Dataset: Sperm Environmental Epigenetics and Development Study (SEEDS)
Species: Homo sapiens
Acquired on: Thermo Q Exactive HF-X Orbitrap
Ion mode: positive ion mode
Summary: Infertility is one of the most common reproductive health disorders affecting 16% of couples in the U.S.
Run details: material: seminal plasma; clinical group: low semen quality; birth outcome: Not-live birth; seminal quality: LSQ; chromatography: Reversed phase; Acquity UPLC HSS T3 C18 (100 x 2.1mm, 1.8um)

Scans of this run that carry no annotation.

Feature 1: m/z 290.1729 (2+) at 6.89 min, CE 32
81.0697; 47
110.0714; 50
114.1020; 54
117.4697; 21
156.0775; 28
201.1149; 24
203.8829; 23
218.8687; 33
220.1370; 27
227.1631; 41
227.6637; 26
241.1629; 100
250.1662; 26
252.1464; 36
263.1538; 29
272.1620; 47
281.6750; 26
414.2372; 20
441.9631; 26

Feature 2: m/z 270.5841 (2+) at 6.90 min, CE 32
70.0653; 9
72.0808; 5
83.0853; 7
86.0963; 9
93.0700; 11
114.1028; 29
145.1223; 5
168.1258; 19
174.1256; 4
187.0733; 9
188.1242; 7
197.0780; 9
203.5739; 11
212.5793; 6
214.1561; 4
215.1652; 41
223.1629; 5
224.1690; 17
225.0195; 5
228.1541; 8
237.1599; 100
239.5830; 15
243.0289; 9
246.1647; 59
248.5900; 18
256.9071; 5
278.2112; 15
337.2586; 11

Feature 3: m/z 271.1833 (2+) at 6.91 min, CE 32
70.0649; 12
83.0855; 9
85.0286; 7
86.0959; 12
93.0696; 13
111.0801; 8
114.1030; 42
167.1170; 6
168.1258; 16
180.1253; 6
181.1149; 7
187.0732; 15
188.1231; 6
197.0787; 12
203.5737; 8
215.1652; 35
215.6666; 9
224.1705; 19
228.1545; 7
237.1600; 100
237.6619; 24
239.5836; 13
246.1655; 63
246.6664; 14
248.5887; 19
256.9065; 10
278.2116; 22
337.2570; 13

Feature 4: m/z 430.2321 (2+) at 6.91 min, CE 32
84.0449; 9
84.0814; 13
84.9471; 5
86.0963; 8
88.0392; 7
90.2417; 5
110.0716; 100
111.0748; 8
113.0705; 7
129.1024; 6
156.0763; 40
167.0945; 5
213.0979; 5
332.0673; 5
369.1986; 8
378.2120; 11
386.7179; 10
399.2320; 21
399.7267; 6
408.2381; 68
408.7381; 20
421.2142; 6
435.3117; 6
560.3374; 9
660.3962; 9
695.5110; 5

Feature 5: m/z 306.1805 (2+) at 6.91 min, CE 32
65.8342; 19
76.5466; 26
84.0444; 52
84.0808; 41
85.0283; 20
114.1286; 22
126.1279; 35
129.0714; 24
131.0859; 37
147.0808; 30
150.1289; 21
151.1004; 34
156.0754; 20
175.0786; 19
200.0228; 39
200.3924; 22
203.8766; 24
242.1636; 39
256.1625; 76
256.6673; 28
261.1584; 27
265.1663; 49
274.1724; 41
296.6794; 27
297.1748; 100
297.6757; 24
371.2123; 22

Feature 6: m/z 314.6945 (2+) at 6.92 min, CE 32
60.0560; 8
70.0651; 18
81.0703; 15
81.2946; 9
84.0814; 10
91.0540; 13
93.0703; 12
110.0714; 100
111.0774; 8
140.0817; 10
156.0780; 23
172.1341; 18
231.1396; 10
282.0529; 21
283.0461; 13
283.1701; 9
292.1755; 11
292.9337; 10
297.1854; 30
300.0633; 85
301.0573; 50
305.6863; 15
314.6946; 100
334.2374; 20
431.2853; 15
447.3325; 17

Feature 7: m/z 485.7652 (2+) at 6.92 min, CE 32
70.0654; 10
72.0808; 56
74.0601; 10
84.0445; 19
84.0808; 18
86.0965; 46
87.0551; 8
88.0396; 19
110.0716; 69
113.0710; 17
129.1025; 23
136.0752; 17
141.0660; 11
156.0770; 19
195.1153; 9
201.1235; 38
212.1396; 86
213.1225; 7
227.1375; 8
240.1343; 100
247.1318; 11
271.1295; 21
311.2055; 10
339.2015; 19
476.7614; 17
477.2614; 8
485.7649; 10
571.6602; 9

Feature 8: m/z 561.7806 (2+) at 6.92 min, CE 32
84.0443; 9
86.0963; 8
110.0715; 43
113.0710; 21
114.0555; 9
129.1021; 6
136.0751; 11
141.0663; 7
156.0770; 39
186.1239; 13
195.1136; 9
212.1397; 61
214.1192; 11
215.1231; 7
229.1197; 7
239.1530; 7
240.1345; 33
241.1318; 8
531.7507; 9
532.2684; 16
540.2563; 6
543.2781; 7
553.2673; 10
561.7817; 100
669.3311; 26
784.3582; 20
883.4299; 32
884.4388; 11

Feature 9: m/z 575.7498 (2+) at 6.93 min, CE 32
84.0446; 53
84.0809; 26
86.0965; 44
101.0711; 19
102.0550; 21
110.0716; 100
129.0680; 12
129.1024; 31
130.0496; 17
136.0758; 53
147.0763; 25
156.0781; 8
175.0725; 7
185.1658; 7
195.0861; 7
209.0933; 7
209.1403; 13
223.1091; 14
226.1199; 8
235.1464; 6
237.1336; 10
320.1241; 8
473.7082; 7
519.3411; 8
556.6296; 7
571.2778; 7
575.7535; 28
675.3235; 8

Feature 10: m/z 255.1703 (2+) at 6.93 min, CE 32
70.8709; 16
72.0812; 17
81.0699; 73
84.9390; 17
84.9596; 17
87.0549; 19
89.0641; 15
99.0802; 58
114.1026; 69
154.9819; 20
160.8994; 17
168.1267; 24
191.5810; 100
192.0820; 20
196.9181; 20
215.1641; 26
223.0642; 36
225.0427; 45
227.0215; 37
237.0743; 22
237.1603; 55
237.6628; 20
240.9360; 47
241.0373; 63
241.9428; 17
246.1641; 33
290.2104; 27
349.2608; 27

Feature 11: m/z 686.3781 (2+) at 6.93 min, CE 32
101.0710; 66
102.0551; 17
129.1024; 86
130.0501; 25
147.0766; 48
185.1649; 100
212.1031; 18
213.0886; 17
213.1597; 52
226.1189; 44
231.0975; 27
242.1496; 16
243.1439; 26
259.0928; 20
275.1714; 41
297.1566; 17
341.2182; 26
360.1399; 16
389.2145; 32
460.2516; 60
559.3204; 26
571.2994; 29
580.3033; 23
677.3726; 16
677.8687; 17
686.3749; 20
801.4467; 16
1031.5376; 28

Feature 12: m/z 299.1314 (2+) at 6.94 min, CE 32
55.0545; 7
72.0809; 78
73.0844; 3
84.0446; 4
152.9974; 4
154.0576; 5
163.0630; 4
167.5624; 4
171.0786; 3
176.5682; 5
212.5966; 3
226.5945; 26
227.0950; 4
240.5929; 3
249.5966; 5
281.0511; 5
283.0401; 3
299.1304; 100
301.0590; 8
351.1342; 9
369.1443; 11
419.1614; 3
436.1868; 3
480.1731; 3
498.1874; 22
499.1903; 4

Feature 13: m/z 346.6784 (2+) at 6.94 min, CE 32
70.0653; 12
71.0494; 3
72.0808; 5
84.0446; 4
86.0965; 8
112.0870; 5
175.1187; 3
201.1241; 6
229.1185; 9
286.1512; 4
287.1753; 6
296.5040; 7
296.8375; 4
302.5082; 18
302.8419; 15
303.1752; 5
334.1985; 22
334.5334; 11
334.8675; 4
340.2026; 100
340.5365; 56
340.8710; 18
341.2072; 4
342.6927; 6

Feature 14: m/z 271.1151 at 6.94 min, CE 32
70.0652; 27
72.0809; 43
81.0719; 20
84.0455; 32
84.9599; 29
86.0971; 49
121.9440; 20
123.0431; 35
187.0750; 58
197.0803; 67
200.9168; 49
204.9856; 21
228.9123; 26
243.0261; 28
256.9111; 62
271.1136; 100

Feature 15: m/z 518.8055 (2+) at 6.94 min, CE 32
84.0445; 4
84.0810; 3
86.0963; 7
110.0716; 9
112.0873; 6
115.0873; 5
120.0812; 4
129.1023; 4
175.1189; 5
201.1224; 4
334.2381; 4
352.2492; 13
423.2456; 5
432.2466; 10
432.7510; 5
436.2676; 4
453.2594; 14
453.7559; 10
462.2625; 8
462.7688; 3
487.7967; 3
496.8096; 3
501.2860; 3
509.8007; 19
510.2984; 14
518.8057; 100
565.3151; 5
685.3595; 5

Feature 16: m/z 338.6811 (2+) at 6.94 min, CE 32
72.0807; 70
84.0811; 23
110.0720; 79
129.1022; 16
151.0023; 13
156.0774; 18
176.0847; 23
212.1398; 91
240.1343; 78
269.1573; 69
269.6614; 23
278.1637; 95
292.1574; 21
302.7863; 19
321.1706; 98
329.2004; 26
329.6753; 100
330.1802; 30
338.6824; 82

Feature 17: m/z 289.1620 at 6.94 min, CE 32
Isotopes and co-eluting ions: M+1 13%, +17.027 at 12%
69.0702; 6
81.0698; 11
84.0811; 18
99.0801; 6
110.0718; 15
131.0887; 6
156.0769; 7
242.9284; 10
289.1652; 100

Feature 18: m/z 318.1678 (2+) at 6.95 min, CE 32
55.0548; 13
72.0807; 93
84.0447; 30
84.0809; 12
85.0285; 88
86.0965; 85
102.0555; 17
110.0721; 77
130.0504; 11
139.1128; 17
156.0777; 41
188.0709; 90
205.0965; 100
221.1052; 25
241.1456; 38
249.0968; 44
267.1088; 33
279.1145; 12
284.1303; 11
288.1232; 13
291.6674; 21
292.1636; 12
297.1852; 18
300.6708; 17
309.6795; 17
315.1938; 21
347.1230; 12
486.1462; 37

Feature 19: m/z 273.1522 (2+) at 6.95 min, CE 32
55.0183; 12
55.0549; 14
67.0545; 12
83.0855; 33
85.0286; 22
93.0699; 42
110.0714; 27
111.0802; 40
129.0916; 23
156.0768; 33
202.9131; 33
214.1142; 11
218.8702; 12
220.8830; 14
230.9064; 12
234.1503; 23
240.8919; 15
241.1450; 12
255.1428; 43
255.6446; 14
258.9014; 58
262.1443; 100
263.1459; 14
264.1468; 51
264.6532; 10
280.1566; 25
417.2125; 74
418.2163; 10

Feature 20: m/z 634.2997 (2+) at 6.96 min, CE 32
110.0714; 43
113.0710; 14
114.0551; 5
141.0661; 5
152.0706; 4
195.1131; 6
201.1232; 4
212.1395; 45
213.1281; 4
225.0976; 5
229.1181; 5
240.1343; 25
241.1309; 5
243.1089; 9
460.2809; 9
559.7845; 8
560.2823; 5
582.2733; 4
590.7826; 4
603.3007; 10
603.7960; 9
612.3055; 100
612.8035; 52
756.3679; 8
885.4068; 12
981.5045; 5
984.4767; 20
985.4707; 7

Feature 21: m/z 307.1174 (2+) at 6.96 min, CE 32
55.0546; 8
72.0809; 100
73.0841; 5
84.0444; 19
102.0549; 16
118.0860; 16
158.9851; 4
171.0478; 15
199.0168; 5
220.5820; 6
234.5800; 22
235.0835; 6
240.0437; 6
248.5789; 8
255.1104; 12
258.0552; 11
267.0536; 7
275.1122; 4
284.1153; 12
307.1146; 32
322.0816; 9
339.1072; 12
340.1004; 5
341.0919; 6
367.1056; 33
368.1024; 7
385.1171; 11
496.1483; 17

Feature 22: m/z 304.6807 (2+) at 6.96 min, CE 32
56.0498; 7
84.0445; 100
84.0812; 7
85.0284; 21
130.0501; 46
199.1466; 6
218.8707; 11
220.8850; 5
232.1516; 12
241.1564; 12
255.1544; 20
255.6557; 7
264.1591; 31
264.6604; 9
287.1628; 53
287.6625; 14
295.6769; 30
296.1764; 9
304.6810; 21
397.2821; 5
398.2617; 11
415.2967; 10
416.2871; 7
434.2898; 22
461.3030; 18
462.3025; 6
479.3117; 57
480.3160; 16

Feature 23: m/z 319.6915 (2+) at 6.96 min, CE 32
70.0653; 21
86.0962; 5
110.0707; 6
112.0869; 10
156.0770; 4
175.1192; 12
188.0708; 3
189.0737; 6
206.1004; 5
220.8837; 3
231.6387; 4
232.6476; 14
233.1480; 3
254.6419; 10
261.6511; 3
287.6835; 9
301.6816; 15
302.1833; 5
310.6863; 100
311.1872; 34
319.6918; 87
464.2616; 5

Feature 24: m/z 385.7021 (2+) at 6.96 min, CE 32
56.0496; 24
72.0803; 8
74.0602; 100
84.0444; 41
103.0383; 7
110.0713; 68
136.0755; 47
156.0771; 71
237.1224; 19
295.1686; 10
297.1835; 9
315.1933; 17
333.2043; 15
353.6919; 7
358.6862; 16
362.6966; 21
367.6914; 66
368.1954; 17
376.6983; 42
377.2061; 16
385.7033; 25
420.1854; 14
442.2643; 13
460.2792; 11
470.2622; 8
488.2747; 21
506.2831; 18
651.3306; 20

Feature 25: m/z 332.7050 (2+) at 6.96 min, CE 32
70.0653; 12
72.0807; 53
81.0700; 14
84.0811; 14
87.0553; 11
93.0698; 13
110.0715; 61
112.0880; 12
156.0754; 15
161.5853; 21
173.5849; 12
182.5904; 100
183.0931; 13
183.1242; 12
187.1077; 18
215.1017; 33
233.1115; 13
252.6479; 21
253.1497; 12
261.6517; 13
293.6625; 20
305.6864; 17
312.1767; 25
314.6951; 73
315.1962; 40
323.6964; 42
324.1993; 25
338.1909; 51

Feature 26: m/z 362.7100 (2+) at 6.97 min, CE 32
70.0655; 20
84.0445; 65
84.0806; 25
86.0969; 10
87.0558; 25
99.0069; 10
110.0715; 16
120.0811; 28
130.0500; 100
219.1488; 15
227.6574; 29
239.1481; 12
241.6573; 20
249.1212; 18
250.6620; 16
251.1534; 10
259.6648; 11
272.6670; 10
281.6693; 10
298.1942; 15
345.1932; 11
354.1978; 27
362.7099; 30
435.3272; 10
436.3143; 11
481.3267; 33
578.3502; 12
595.3597; 25

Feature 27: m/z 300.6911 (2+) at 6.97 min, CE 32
55.0546; 11
69.0702; 5
72.0808; 100
73.0851; 9
81.0694; 5
84.0809; 60
95.0606; 5
110.0709; 15
118.0864; 8
205.5786; 45
206.0802; 7
211.1332; 6
227.0982; 4
249.1003; 5
277.1078; 10
282.0518; 11
283.0490; 8
284.0416; 10
291.6863; 23
292.1761; 5
300.6924; 14
302.8028; 6
393.1239; 6
408.2636; 9
410.1463; 18
426.2777; 9
482.1350; 5
500.1830; 10

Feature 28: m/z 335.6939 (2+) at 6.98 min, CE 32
69.0699; 8
70.0653; 9
81.0701; 7
84.0443; 8
84.0812; 8
91.0547; 12
107.0490; 9
110.0716; 41
119.0496; 14
123.0440; 6
130.0502; 6
136.0758; 100
156.0770; 64
192.1011; 7
261.0615; 19
301.1273; 10
309.1648; 8
313.1844; 9
315.1956; 15
317.6761; 8
318.1768; 10
319.1396; 23
326.1720; 9
326.6882; 7
327.1804; 10
335.6941; 47
444.2885; 13
470.2617; 6

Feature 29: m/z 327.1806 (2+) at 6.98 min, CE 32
93.0450; 4
107.0493; 34
110.0714; 22
150.0674; 3
156.0772; 3
216.1284; 4
230.1197; 5
237.1326; 3
239.1303; 5
260.1346; 3
262.1313; 5
272.1702; 7
277.1617; 6
286.1675; 87
286.6689; 27
295.1728; 81
295.6746; 27
300.1657; 5
309.1703; 51
309.6715; 16
318.1755; 100
318.6769; 34
327.1826; 9

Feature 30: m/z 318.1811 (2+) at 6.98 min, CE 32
84.0445; 7
86.0965; 90
107.0492; 15
110.0715; 22
141.1026; 8
146.0606; 8
156.0772; 11
159.0909; 4
188.0708; 96
205.0972; 100
221.1036; 8
248.1142; 3
249.0975; 11
267.1090; 11
272.1735; 6
277.1619; 4
277.6679; 5
286.1680; 39
286.6681; 10
291.6699; 9
292.1594; 5
295.1733; 29
295.6745; 10
300.1665; 5
300.6705; 7
309.1710; 21
309.6727; 11
318.1783; 85

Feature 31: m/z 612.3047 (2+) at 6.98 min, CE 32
86.0964; 12
101.0709; 5
110.0715; 46
113.0710; 14
114.0554; 5
141.0663; 5
187.1445; 4
195.1141; 6
201.1237; 10
212.1395; 45
225.0986; 6
229.1179; 5
240.1345; 26
241.1308; 5
243.1079; 6
559.7821; 8
582.2698; 4
590.7845; 4
603.2998; 10
603.7957; 10
612.3063; 100
734.3868; 5
756.3644; 6
885.4066; 12
886.4170; 5
981.5104; 5
984.4804; 21
985.4772; 9

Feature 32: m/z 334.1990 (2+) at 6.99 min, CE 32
76.0391; 23
84.0445; 100
84.0804; 22
96.0170; 7
99.0799; 9
110.0726; 12
120.0799; 8
130.0499; 83
135.8544; 9
136.0735; 11
242.1646; 16
270.6789; 13
287.6803; 17
293.6755; 17
316.6784; 36
317.1857; 9
325.1900; 14
325.6914; 10
334.2020; 81
400.2827; 25
401.2885; 11
538.3506; 55
539.3560; 20

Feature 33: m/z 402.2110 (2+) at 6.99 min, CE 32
72.0809; 47
74.0240; 3
74.0602; 5
84.0446; 3
86.0962; 7
87.0555; 19
88.0393; 4
102.0551; 5
110.0713; 4
116.0346; 4
133.0610; 100
134.0640; 4
140.0712; 3
168.0659; 4
203.1028; 21
213.0871; 4
215.1023; 6
215.1418; 4
231.0975; 32
232.1352; 7
241.0799; 3
243.1340; 6
259.0930; 4
360.1395; 22
372.1753; 3
473.2227; 14
554.2827; 3
572.2910; 6

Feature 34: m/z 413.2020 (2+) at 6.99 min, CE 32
72.0809; 42
74.0601; 96
84.0445; 57
86.0966; 28
102.0549; 21
110.0716; 28
133.0609; 49
140.0710; 41
155.0434; 36
168.0649; 23
185.0930; 19
203.1030; 100
213.0877; 13
231.0971; 51
254.1121; 14
271.1288; 18
301.1408; 19
306.2141; 14
360.1399; 13
377.2503; 14
404.1972; 17
435.2554; 16
466.2631; 15
506.2941; 13
578.2803; 24
595.3049; 82
596.3149; 19
724.3454; 27

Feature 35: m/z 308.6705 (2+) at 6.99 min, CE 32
69.0701; 7
84.0808; 9
86.0965; 100
87.1003; 5
102.0550; 3
110.0714; 4
129.1023; 13
130.0865; 12
147.1130; 21
197.1294; 3
199.1804; 4
215.1391; 25
243.1337; 14
260.1971; 11
267.1079; 4
286.1677; 4
373.2811; 9
484.3120; 4
502.3254; 12
503.3290; 3

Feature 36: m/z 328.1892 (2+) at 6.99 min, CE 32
85.0280; 5
103.0538; 5
107.0491; 14
108.0525; 4
110.0716; 33
111.0740; 4
131.0490; 5
156.0777; 7
255.1654; 4
264.1735; 10
264.6686; 4
273.1776; 30
273.6781; 11
282.1838; 32
282.6844; 11
287.1707; 46
287.6721; 8
296.1771; 59
296.6790; 15
297.1827; 5
305.1856; 65
305.6878; 25
306.1935; 7
310.1731; 28
310.6755; 5
319.1795; 68
319.6822; 13
328.1891; 100

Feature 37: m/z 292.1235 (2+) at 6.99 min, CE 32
55.0545; 21
60.0447; 48
69.2204; 15
72.0809; 100
81.0444; 21
81.0698; 38
84.0809; 20
106.0499; 24
110.0717; 43
156.0779; 22
184.5843; 27
197.5923; 58
219.8714; 28
227.1105; 22
249.1044; 26
261.8910; 30
267.1121; 24
267.9034; 19
274.0902; 35
277.9193; 44
283.1512; 88
484.1653; 29

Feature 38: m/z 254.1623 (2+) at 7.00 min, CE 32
81.0701; 88
99.0805; 76
114.1026; 100
141.3596; 21
214.1578; 31
236.0935; 36
236.1505; 64
240.9401; 32
245.1545; 41
274.3962; 23
288.1946; 27
302.7913; 26

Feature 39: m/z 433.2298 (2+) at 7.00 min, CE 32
70.0651; 42
72.0811; 33
79.7157; 25
84.0445; 67
84.0811; 41
86.0971; 42
110.0719; 100
129.1011; 25
221.7142; 24
243.1322; 27

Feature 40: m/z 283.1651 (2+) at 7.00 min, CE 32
69.0698; 11
81.0698; 7
110.0715; 92
145.0999; 6
156.0768; 73
159.1168; 13
167.0932; 15
183.1152; 7
190.6390; 7
195.0867; 27
201.1257; 15
213.0980; 100
216.1188; 13
219.1373; 7
222.6453; 7
230.1166; 9
247.1319; 7
256.1495; 23
265.1538; 63
265.6580; 25
268.9798; 16
274.6774; 14
285.0102; 43
299.1981; 12
301.0611; 32
317.2119; 10
444.2859; 13
472.2727; 7

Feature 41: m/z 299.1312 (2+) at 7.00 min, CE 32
69.5530; 4
72.0811; 20
81.0697; 7
86.0961; 9
99.0795; 6
102.7345; 4
110.0712; 12
129.1013; 4
134.0458; 5
156.0774; 8
175.1191; 4
224.2798; 5
226.5938; 7
228.1626; 6
249.1003; 9
250.8291; 4
265.0235; 8
267.0101; 6
267.1103; 10
273.6667; 7
281.0509; 59
283.0438; 32
285.0277; 25
287.0468; 4
301.0593; 100
498.1918; 7

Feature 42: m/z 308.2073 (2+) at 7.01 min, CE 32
69.0700; 6
84.0807; 8
86.0965; 100
87.1006; 4
129.1024; 13
130.0865; 12
147.1129; 23
197.1289; 3
199.1810; 3
215.1390; 26
243.1343; 13
260.1968; 12
308.2088; 8
373.2802; 9
484.3134; 4
502.3241; 14
503.3255; 4

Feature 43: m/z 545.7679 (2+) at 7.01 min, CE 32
86.0966; 7
87.0554; 9
115.0868; 5
120.0812; 100
121.0846; 5
183.1488; 6
249.1237; 12
267.1338; 29
307.6341; 6
347.6491; 8
356.1629; 9
390.1934; 11
398.7066; 47
399.2080; 13
404.1916; 9
412.7049; 9
472.2370; 9
486.2388; 5
500.2240; 13
536.7625; 9
537.2621; 5
586.2691; 7
597.2396; 9
614.2648; 39
615.2673; 8
796.4056; 13
824.4027; 32
825.3991; 10

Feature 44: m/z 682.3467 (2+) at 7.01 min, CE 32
101.0710; 34
102.0550; 34
110.0717; 32
129.1024; 100
130.0498; 35
136.0759; 73
147.0766; 41
181.0611; 33
226.0818; 59
226.1217; 40
227.0659; 61
243.1434; 50
244.0921; 73
261.1205; 30
355.1231; 42
356.1103; 51
373.1360; 67
389.2101; 40
468.2105; 41
469.1954; 66
486.2218; 48
503.2545; 45
582.2771; 37
666.3224; 100
673.3406; 69
673.8403; 55
765.3908; 72
878.4740; 38

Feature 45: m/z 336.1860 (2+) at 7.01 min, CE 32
91.0543; 5
110.0714; 34
119.0495; 8
136.0758; 100
137.0787; 6
156.0769; 47
159.1173; 4
201.1271; 5
299.2020; 8
301.1288; 5
304.1784; 9
309.1691; 13
309.6701; 5
313.1837; 7
317.2129; 4
318.1745; 21
318.6778; 7
319.1398; 20
327.1854; 5
426.2770; 4
444.2845; 16
445.2878; 3
462.2965; 9
472.2812; 9
490.2921; 8

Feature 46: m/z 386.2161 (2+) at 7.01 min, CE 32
55.0544; 6
72.0809; 100
80.5714; 5
84.0444; 13
84.0808; 37
86.0963; 28
90.0553; 55
102.0547; 14
109.4150; 5
110.0714; 40
110.5895; 6
111.0749; 6
129.1026; 86
140.0706; 8
156.0773; 16
183.1465; 6
200.8528; 5
240.1337; 23
334.2457; 8
377.2105; 7
470.2231; 13
565.2941; 12
583.3073; 28
682.3730; 9

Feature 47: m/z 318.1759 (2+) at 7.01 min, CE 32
84.0445; 11
86.0966; 67
107.0495; 22
110.0716; 40
130.0493; 5
136.0764; 12
141.1023; 9
156.0771; 29
159.1178; 7
188.0707; 80
205.0968; 72
221.1019; 5
249.0983; 13
267.1088; 17
272.1705; 6
286.1675; 50
286.6688; 19
291.6692; 5
292.1610; 6
295.1732; 47
295.6766; 15
300.1725; 9
300.6686; 5
302.1353; 5
308.6701; 7
309.1716; 36
309.6742; 17
318.1757; 100

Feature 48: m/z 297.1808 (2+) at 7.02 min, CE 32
226.6483; 4
265.0207; 7
266.9994; 3
281.0518; 20
283.0304; 18
299.0618; 100
300.0626; 7

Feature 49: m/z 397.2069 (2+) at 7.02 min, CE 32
69.3172; 14
72.0501; 14
84.0445; 16
84.0810; 48
86.0962; 67
106.0509; 20
107.9650; 17
110.0719; 34
129.1021; 100
153.7645; 13
240.1340; 19
559.2803; 15
682.3788; 18

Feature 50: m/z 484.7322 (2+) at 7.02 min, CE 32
70.0653; 100
72.0808; 65
74.0601; 7
84.0445; 60
84.0809; 43
86.0965; 65
88.0396; 9
101.0711; 25
102.0552; 13
104.0530; 16
110.0715; 44
129.1024; 44
130.0506; 9
133.0616; 7
136.0757; 11
147.1139; 11
148.0604; 20
167.0882; 7
173.1302; 7
183.1129; 12
187.1441; 41
201.1235; 13
223.1076; 18
226.6478; 11
251.1028; 13
296.1984; 16
350.1741; 7
439.3300; 8

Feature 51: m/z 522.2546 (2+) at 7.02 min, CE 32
84.0441; 23
84.0808; 34
86.0967; 31
87.0548; 11
88.0388; 15
95.0602; 11
110.0715; 100
112.0865; 9
115.0863; 9
129.1021; 40
136.0892; 26
156.0768; 13
164.0822; 26
201.1239; 33
212.1391; 19
229.1192; 10
239.1023; 11
240.1326; 18
256.1291; 25
284.1255; 13
478.8906; 11
515.6098; 11
532.2776; 24
661.3212; 39
661.8712; 9
662.3449; 19
760.3869; 46
761.3781; 16
